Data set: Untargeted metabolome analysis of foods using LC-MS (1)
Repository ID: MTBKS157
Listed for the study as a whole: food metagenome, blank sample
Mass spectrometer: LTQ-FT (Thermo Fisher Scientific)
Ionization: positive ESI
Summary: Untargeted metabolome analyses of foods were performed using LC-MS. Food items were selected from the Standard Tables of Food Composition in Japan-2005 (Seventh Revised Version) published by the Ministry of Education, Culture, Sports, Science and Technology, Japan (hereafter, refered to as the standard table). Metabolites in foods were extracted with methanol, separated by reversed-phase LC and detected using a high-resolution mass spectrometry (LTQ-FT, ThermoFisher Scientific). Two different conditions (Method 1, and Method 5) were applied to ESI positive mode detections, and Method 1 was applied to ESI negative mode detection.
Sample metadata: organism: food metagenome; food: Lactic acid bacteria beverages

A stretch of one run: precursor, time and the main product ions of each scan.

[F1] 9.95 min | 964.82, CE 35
443.3968 13
461.0770 82
474.9335 19
590.9584 25
736.9391 27
849.8312 16
918.8087 56
949.3706 100

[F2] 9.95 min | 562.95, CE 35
183.0831 5
308.2228 9
433.1422 33
437.5033 11
443.4860 2
445.8075 18
446.8602 3
447.9084 5
448.9258 34
463.0726 11
464.0359 7
468.8062 9
476.3066 3
477.4356 3
478.4478 6
482.4482 5
487.1739 4
489.4009 8
491.5264 7
496.4936 13
506.9533 2
508.1721 4
515.0543 5
516.8096 100
518.3162 17
523.6589 3
527.3008 8
532.9294 4
533.6475 4
534.8817 4
537.0223 7
539.6581 89
541.2892 13
542.8785 3
544.2174 9
545.4401 9

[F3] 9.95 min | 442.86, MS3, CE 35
214.9915 3
313.1074 6
328.9814 100
346.3462 17
384.8297 3

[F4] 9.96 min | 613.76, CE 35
214.9425 58
216.0331 5
218.9186 4
352.9064 6
378.1487 5
395.2326 4
459.0231 20
474.9001 18
482.9749 100
483.8197 25
489.4181 25
491.4052 6
492.8396 8
499.0367 37
500.0971 8
516.8530 4
518.3018 8
525.8775 8
526.8155 5
553.2613 23
556.0500 25
559.8963 6
567.0576 24
567.8049 19
568.5545 12
572.9189 7
581.6281 9
585.0060 47
585.9522 8
589.5923 10
590.2964 10
595.3692 17
596.9763 6
599.4866 14
600.4802 5
605.1497 25

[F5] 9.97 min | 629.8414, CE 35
499.9157 8
501.4144 17
516.0996 22
517.3134 20
533.9223 14
557.0095 100
575.0521 17
582.5728 20
583.7886 14
584.9813 11
597.5281 11
601.8533 63
602.6235 29
603.5220 4
607.1369 17
611.2431 6
614.6123 39
617.2676 11
618.1537 12

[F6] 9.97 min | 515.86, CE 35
215.1022 29
344.9916 14
384.7278 40
385.8671 83
387.0146 22
398.6670 14
401.1104 46
403.2711 29
406.8925 28
411.6660 20
414.8682 45
440.8608 12
443.0299 79
443.8088 40
450.7362 35
459.0648 100
460.9732 71
464.9249 17
465.7411 14
469.0524 22
469.9609 43
471.4854 11
481.2575 12
483.7913 57
486.0944 39
487.0413 24
487.9852 52
494.9146 27
496.0298 26
497.0842 69
498.2696 27
499.7534 45
502.0845 18
502.8207 14
504.5849 18
506.7549 68

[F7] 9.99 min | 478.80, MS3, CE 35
214.9361 6
219.0296 5
344.9656 56
348.8867 100
362.1297 4
365.0552 3
366.5224 2
404.6763 2

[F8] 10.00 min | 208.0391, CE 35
129.9942 36
152.1460 43
163.0125 81
166.9652 100
185.1006 23
186.0787 52
190.0389 75
191.2258 23

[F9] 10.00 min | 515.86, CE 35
240.1447 21
360.2458 93
386.0359 11
387.0029 49
402.1813 93
404.8795 51
422.0059 66
441.7779 12
460.0752 22
461.0819 51
470.3257 16
475.2015 21
485.0328 86
485.8537 15
486.9373 26
493.2303 100
497.2034 78

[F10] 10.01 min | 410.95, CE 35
215.1655 30
216.9666 12
238.2611 5
273.1468 11
277.1998 23
281.0640 23
288.8933 5
295.1244 27
296.8859 23
297.9887 7
315.1028 9
334.9929 15
336.9435 33
337.6773 22
338.9484 26
344.8818 76
346.1848 60
346.7910 47
362.1791 59
363.2589 5
364.0492 29
365.2158 53
368.2399 22
374.4011 9
380.4583 84
382.0851 14
388.2350 27
392.2293 41
393.0652 38
396.4265 37
399.0872 17
401.6898 100
402.3988 15

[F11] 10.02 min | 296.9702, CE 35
180.9610 3
182.9885 3
199.0065 4
214.9298 2
240.0964 3
242.9077 2
251.1199 17
268.9006 3
273.1943 8
282.1845 100
288.0903 8
290.7455 5

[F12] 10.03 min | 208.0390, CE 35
147.1699 100

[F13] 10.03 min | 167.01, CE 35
87.9447 3
97.8943 4
128.9065 5
155.0735 100

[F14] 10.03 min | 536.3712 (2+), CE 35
349.9589 23
395.7280 7
421.8092 9
424.7636 13
456.8531 29
474.8136 6
476.0119 44
490.6132 10
496.1469 23
498.8747 26
513.3818 100
518.2256 37
518.8931 18
520.8775 45
522.4095 49
523.7648 13
524.8394 51
616.8454 16
619.7425 28
639.9861 34
686.4045 8
728.6875 8
914.8474 17

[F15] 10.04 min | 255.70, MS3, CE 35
214.8558 100
232.4740 11

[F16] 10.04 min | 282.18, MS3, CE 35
267.8439 100
274.2250 10
276.4181 52
280.5566 38

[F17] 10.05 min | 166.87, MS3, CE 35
125.8547 100

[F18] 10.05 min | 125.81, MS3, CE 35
84.8803 100

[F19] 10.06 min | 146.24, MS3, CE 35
121.0294 5
125.7406 100
134.7388 33

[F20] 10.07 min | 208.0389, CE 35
89.6691 4
132.8723 4
151.2131 3
166.9047 100
190.1353 23

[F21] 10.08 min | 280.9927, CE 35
239.8268 100
257.4062 4

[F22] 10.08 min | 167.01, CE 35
84.8680 5
141.0480 10
148.1420 16
154.8987 92
158.1408 100

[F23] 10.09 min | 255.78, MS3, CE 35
214.9946 100
232.7684 8

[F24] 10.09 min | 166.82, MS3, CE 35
125.8827 100

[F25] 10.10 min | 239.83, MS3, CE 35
198.9204 100
216.6554 14

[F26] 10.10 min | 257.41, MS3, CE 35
227.0788 100
248.3903 16

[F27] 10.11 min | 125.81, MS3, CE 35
84.8742 100

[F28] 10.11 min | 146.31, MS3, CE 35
125.9601 100
134.8375 53
143.1378 42

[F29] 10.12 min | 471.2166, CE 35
147.0126 3
225.1322 55
255.2193 5
273.1212 4
435.3523 73
453.2513 100

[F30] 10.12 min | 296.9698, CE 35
251.1973 3
254.0891 2
255.8110 100
266.0115 2
267.1845 4
268.9997 3
273.9714 18
279.2047 4
282.1417 10
282.8197 5
291.0002 5

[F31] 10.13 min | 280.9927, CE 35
239.8135 100
257.8002 5
274.6994 2

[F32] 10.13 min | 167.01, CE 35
84.9087 4
105.0592 14
129.9232 5
148.0076 10
149.0382 16
154.8967 46
158.0334 100

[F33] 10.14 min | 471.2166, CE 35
147.0742 4
225.1278 58
226.1295 27
255.2007 4
256.1680 3
273.2438 3
274.2493 2
309.3512 2
435.2655 57
436.2638 64
453.2856 100
454.2853 96

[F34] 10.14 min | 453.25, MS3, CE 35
147.0558 6
225.0873 100
255.0667 5
273.1699 4
291.1671 3
435.2176 80

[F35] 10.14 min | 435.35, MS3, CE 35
128.0359 4
164.0817 4
208.1916 3
225.1595 100
237.3313 2
255.1740 11
273.0950 10
389.3867 7
418.0979 3

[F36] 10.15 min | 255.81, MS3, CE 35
214.9514 100
233.0351 3

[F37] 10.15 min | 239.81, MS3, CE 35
198.9140 100
216.7274 12

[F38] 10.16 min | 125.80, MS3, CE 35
84.7712 100

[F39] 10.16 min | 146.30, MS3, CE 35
125.7778 100
134.1470 10
134.9523 37

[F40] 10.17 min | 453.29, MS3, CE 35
147.1285 5
225.2189 100
226.2823 9
324.2620 11
345.1932 5
393.1374 21
411.6880 19
418.1661 14
424.6505 4
435.3700 64
436.5385 6
